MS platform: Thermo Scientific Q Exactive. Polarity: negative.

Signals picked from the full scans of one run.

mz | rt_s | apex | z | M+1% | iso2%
101.024 | 167 | 4.3e5 | - | - | -
227.201 | 168 | 6.1e5 | 1 | 20 | -
449.173 | 168 | 5.0e5 | 1 | 27 | 34
473.218 | 169 | 6.9e6 | 1 | 27 | 3
143.107 | 169 | 7.8e5 | 1 | 10 | -
413.197 | 169 | 6.4e5 | - | - | -
202.051 | 170 | 9.0e5 | 1 | 12 | -
315.058 | 170 | 4.2e5 | - | - | -
101.024 | 170 | 9.7e5 | 1 | 6 | -
169.098 | 171 | 7.1e5 | 1 | 9 | -
114.936 | 171 | 5.3e5 | - | - | -
433.316 | 171 | 4.3e5 | - | - | -
142.087 | 171 | 5.5e5 | 1 | 9 | -
190.051 | 173 | 7.9e5 | 1 | 10 | -
174.056 | 173 | 6.8e5 | 1 | 13 | -
135.045 | 173 | 7.8e5 | - | - | -
165.041 | 174 | 5.8e6 | 1 | 5 | 6
225.062 | 174 | 3.5e6 | 1 | 6 | 7
149.009 | 174 | 6.9e5 | - | - | -
166.040 | 174 | 5.9e5 | - | - | -
144.045 | 177 | 2.5e6 | 1 | 9 | -
121.029 | 178 | 3.8e6 | 1 | 7 | -
146.025 | 179 | 5.0e5 | 1 | 10 | -
101.061 | 185 | 6.2e5 | 1 | 5 | -
174.056 | 186 | 4.8e5 | 1 | 10 | -
159.056 | 189 | 7.2e5 | 1 | 10 | -
73.029 | 189 | 1.4e6 | 1 | 3 | -
235.953 | 193 | 5.5e5 | - | - | -
172.958 | 194 | 1.2e6 | - | - | -
141.017 | 195 | 7.9e5 | - | - | -
154.947 | 196 | 5.9e5 | - | - | -
85.999 | 199 | 2.3e6 | - | - | -
114.936 | 199 | 8.8e5 | 1 | 3 | 46
142.917 | 200 | 4.9e5 | - | - | -
254.882 | 201 | 6.0e5 | - | - | -
140.919 | 201 | 4.5e5 | - | - | -
252.884 | 201 | 5.8e5 | - | - | -
75.008 | 204 | 6.8e5 | 1 | 3 | -
157.998 | 204 | 4.7e5 | 1 | 12 | -
163.040 | 205 | 5.2e5 | - | - | -
157.997 | 206 | 5.2e5 | - | - | -
158.124 | 208 | 6.0e5 | 1 | 13 | -
155.061 | 209 | 6.8e5 | 1 | 3 | -
157.998 | 213 | 7.3e5 | - | - | -
129.056 | 214 | 3.3e6 | - | - | -
145.049 | 214 | 1.2e6 | 1 | 3 | -
157.998 | 214 | 7.4e5 | 1 | 11 | -
158.061 | 217 | 6.1e7 | 1 | 11 | 1
144.045 | 217 | 1.3e7 | - | - | -
130.066 | 217 | 1.4e6 | 1 | 11 | -
283.264 | 218 | 3.9e6 | 1 | 20 | 2
158.124 | 223 | 5.6e5 | - | - | -
164.035 | 223 | 4.5e5 | 1 | 8 | -
157.998 | 225 | 5.6e5 | - | - | -
255.233 | 226 | 9.3e6 | 1 | 18 | 1
293.176 | 231 | 3.6e6 | 1 | 19 | 1
213.052 | 234 | 9.6e5 | 1 | 8 | -
227.201 | 242 | 8.6e5 | 1 | 15 | -
162.056 | 247 | 5.5e5 | 1 | 11 | -
219.077 | 247 | 4.3e5 | 1 | 11 | -
199.170 | 248 | 1.2e6 | 1 | 12 | -
167.061 | 250 | 4.3e5 | 1 | 9 | 6
101.024 | 253 | 4.0e6 | 1 | 5 | -
160.040 | 253 | 1.4e6 | 1 | 10 | -
163.076 | 253 | 7.0e5 | 1 | 11 | -
169.098 | 254 | 2.4e6 | 1 | 9 | -
142.087 | 254 | 1.9e6 | 1 | 7 | -
171.139 | 254 | 1.4e6 | 1 | 12 | -
333.091 | 254 | 6.4e5 | 1 | 17 | -
83.025 | 254 | 6.2e5 | - | - | -
115.040 | 254 | 5.4e5 | 1 | 6 | 6
159.056 | 254 | 4.9e5 | 1 | 8 | -
254.022 | 256 | 8.1e5 | - | - | -
136.040 | 256 | 7.7e5 | 1 | 10 | -
149.061 | 256 | 5.0e5 | - | - | -
166.051 | 256 | 4.7e5 | - | - | -
190.051 | 257 | 1.2e7 | 1 | 11 | 3
174.056 | 257 | 1.1e7 | 1 | 10 | -
121.029 | 257 | 7.4e6 | 1 | 8 | -
157.123 | 257 | 6.1e6 | 1 | 10 | -
218.046 | 257 | 5.5e6 | 1 | 12 | -
130.066 | 257 | 3.2e6 | 1 | 2 | -
172.040 | 257 | 2.9e6 | 1 | 11 | -
135.045 | 257 | 2.8e6 | 1 | 9 | 3
143.108 | 257 | 2.5e6 | 1 | 9 | -
146.061 | 257 | 1.7e6 | 1 | 9 | -
171.056 | 257 | 1.2e6 | 1 | 10 | -
87.009 | 257 | 1.1e6 | - | - | -
217.062 | 257 | 8.4e5 | 1 | 10 | -
229.044 | 257 | 6.5e5 | - | - | -
93.034 | 257 | 5.4e5 | - | - | -
155.082 | 257 | 4.2e5 | - | - | -
129.092 | 258 | 9.3e5 | 1 | 8 | -
116.050 | 258 | 7.6e5 | 1 | 5 | -
148.040 | 258 | 7.1e5 | 1 | 10 | -
188.035 | 258 | 5.5e5 | - | - | -
146.025 | 258 | 4.8e5 | 1 | 10 | -
241.073 | 260 | 7.9e6 | 1 | 13 | -
182.046 | 260 | 1.9e6 | 1 | 8 | 14
152.035 | 260 | 1.7e6 | 1 | 7 | -
219.077 | 260 | 1.6e6 | 1 | 11 | -
115.076 | 260 | 1.5e6 | 1 | 6 | -
145.041 | 260 | 1.2e6 | 1 | 8 | -
101.061 | 260 | 1.2e6 | 1 | 4 | -
164.035 | 260 | 7.7e5 | - | - | -
265.075 | 260 | 6.3e5 | 1 | 8 | -
156.030 | 260 | 4.4e5 | - | - | -
95.025 | 261 | 8.7e6 | 1 | 5 | -
247.120 | 261 | 5.4e5 | - | - | -
87.045 | 261 | 4.8e5 | - | - | -
114.936 | 263 | 7.0e5 | 1 | 2 | 47
94.981 | 276 | 6.2e6 | - | - | -
121.041 | 276 | 3.5e6 | 1 | 7 | -
76.970 | 276 | 7.8e5 | - | - | -
216.078 | 276 | 6.0e5 | 1 | 12 | -
119.017 | 277 | 2.3e6 | 1 | 4 | 4
172.958 | 277 | 7.7e5 | - | - | -
172.088 | 277 | 5.9e5 | 1 | 12 | -
73.029 | 286 | 8.9e5 | - | - | -
179.038 | 297 | 5.0e5 | - | - | -
155.002 | 303 | 1.7e6 | - | - | -
141.017 | 303 | 5.2e5 | - | - | -
135.045 | 304 | 6.6e5 | - | - | -
114.936 | 307 | 5.7e5 | - | - | -
208.934 | 311 | 7.3e5 | - | - | -
158.046 | 316 | 1.0e6 | 1 | 8 | -
345.087 | 316 | 6.6e5 | 1 | 12 | -
134.895 | 325 | 5.2e5 | - | - | -
330.919 | 326 | 4.2e5 | 1 | 18 | 40
294.179 | 397 | 4.9e5 | - | - | -
168.066 | 400 | 1.9e7 | 1 | 9 | 1
150.056 | 400 | 5.9e6 | 1 | 9 | -
138.056 | 400 | 9.7e5 | 1 | 9 | -
122.061 | 400 | 6.5e5 | 1 | 8 | -
204.043 | 402 | 4.6e6 | 1 | 9 | 33
166.051 | 402 | 1.5e6 | 1 | 9 | -
329.153 | 403 | 6.8e5 | - | - | -
293.176 | 405 | 2.7e6 | - | - | -
243.082 | 410 | 5.2e5 | - | - | -
154.062 | 410 | 5.0e5 | - | - | -
136.052 | 412 | 8.2e5 | - | - | -
90.019 | 413 | 5.9e5 | - | - | -
118.041 | 415 | 8.4e5 | - | - | -
183.060 | 416 | 1.0e6 | - | - | -
218.034 | 419 | 9.7e5 | - | - | -
125.899 | 429 | 5.2e5 | - | - | -
123.902 | 430 | 2.1e6 | - | - | -
125.900 | 430 | 7.6e5 | - | - | -
132.868 | 432 | 7.5e5 | - | - | -
201.055 | 432 | 7.1e5 | 1 | 9 | 37
345.088 | 432 | 6.1e5 | 1 | 12 | -
134.865 | 432 | 4.5e5 | - | - | -
332.479 | 436 | 4.3e5 | - | - | -
172.098 | 437 | 5.9e5 | - | - | -
357.982 | 439 | 8.2e5 | - | - | -
246.982 | 440 | 9.8e5 | - | - | -
144.970 | 443 | 2.9e6 | - | - | -
354.986 | 449 | 1.6e6 | - | - | -
328.484 | 450 | 1.6e6 | - | - | -
108.920 | 450 | 1.1e6 | - | - | -
327.486 | 450 | 8.6e5 | - | - | -
357.982 | 450 | 8.3e5 | - | - | -
382.486 | 450 | 6.2e5 | - | - | -
407.989 | 450 | 6.2e5 | - | - | -
353.988 | 450 | 5.6e5 | - | - | -
497.659 | 450 | 5.0e5 | - | - | -
409.986 | 452 | 9.3e5 | 1 | 41 | -
499.656 | 452 | 5.1e5 | - | - | -
140.976 | 455 | 9.3e6 | - | - | -
142.973 | 455 | 9.2e6 | - | - | -
195.976 | 455 | 7.8e6 | - | - | -
70.946 | 455 | 6.5e6 | - | - | -
193.979 | 455 | 6.0e6 | - | - | -
87.973 | 455 | 5.6e6 | - | - | -
72.943 | 455 | 4.9e6 | - | - | -
197.973 | 455 | 3.9e6 | - | - | -
89.970 | 455 | 3.8e6 | - | - | -
329.483 | 455 | 1.9e6 | - | - | -
301.983 | 455 | 1.9e6 | - | - | -
356.983 | 455 | 1.8e6 | - | - | -
123.949 | 455 | 1.7e6 | - | - | -
248.979 | 455 | 1.7e6 | - | - | -
125.946 | 455 | 1.7e6 | - | - | -
355.985 | 455 | 1.5e6 | - | - | -
106.923 | 455 | 1.0e6 | - | - | -
74.940 | 455 | 9.2e5 | - | - | -
331.480 | 455 | 9.2e5 | - | - | -
299.986 | 455 | 8.3e5 | - | - | -
127.943 | 455 | 6.0e5 | - | - | -
695.333 | 455 | 5.9e5 | 1 | 13 | 37
515.992 | 455 | 5.3e5 | 1 | 40 | 91
381.488 | 455 | 5.1e5 | - | - | -
436.488 | 455 | 4.3e5 | - | - | -
330.482 | 456 | 1.6e6 | - | - | -
303.980 | 456 | 1.5e6 | - | - | -
462.990 | 456 | 1.2e6 | 1 | 50 | 62
250.976 | 456 | 1.1e6 | - | - | -
199.970 | 456 | 8.9e5 | - | - | -
460.993 | 456 | 6.9e5 | - | - | -
91.967 | 456 | 6.7e5 | - | - | -
